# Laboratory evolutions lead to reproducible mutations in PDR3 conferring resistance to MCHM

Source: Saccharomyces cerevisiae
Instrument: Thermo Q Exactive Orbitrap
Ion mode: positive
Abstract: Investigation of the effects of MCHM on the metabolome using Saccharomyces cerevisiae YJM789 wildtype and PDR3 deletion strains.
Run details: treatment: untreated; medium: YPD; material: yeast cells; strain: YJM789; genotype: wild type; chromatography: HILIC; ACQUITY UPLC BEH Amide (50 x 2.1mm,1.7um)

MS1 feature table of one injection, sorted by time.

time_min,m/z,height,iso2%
2.38,364.240,2.7e5,-
2.38,252.663,2.5e5,-
2.38,631.270,2.1e5,-
2.38,730.337,1.9e5,-
2.38,181.074,1.6e5,-
2.38,410.184,1.6e5,-
2.39,453.720,1.5e6,-
2.39,399.193,1.4e6,-
2.39,139.575,1.4e6,-
2.39,394.194,1.3e6,-
2.39,319.645,1.2e6,-
2.39,547.269,1.0e6,-
2.39,441.702,8.9e5,-
2.39,448.168,8.3e5,-
2.39,135.582,7.6e5,-
2.39,662.275,7.5e5,-
2.39,115.069,6.5e5,-
2.39,213.124,4.2e5,-
2.39,249.674,2.8e5,-
2.39,360.152,2.7e5,-
2.39,657.285,2.5e5,-
2.39,143.082,1.1e5,-
2.39,83.039,1.1e5,-
2.39,276.181,8.1e4,-
2.40,287.077,1.7e6,-
2.40,402.199,1.2e6,-
2.40,469.715,1.1e6,-
2.40,212.140,1.1e6,-
2.40,219.134,6.0e5,-
2.40,336.228,5.9e5,-
2.40,610.781,5.0e5,-
2.40,561.757,4.7e5,-
2.40,217.155,2.7e5,-
2.40,112.051,2.5e5,-
2.40,431.189,1.8e5,-
2.40,178.071,1.8e5,-
2.40,240.098,1.6e5,-
2.40,401.287,1.5e5,-
2.40,126.055,1.4e5,-
2.40,63.045,1.4e5,-
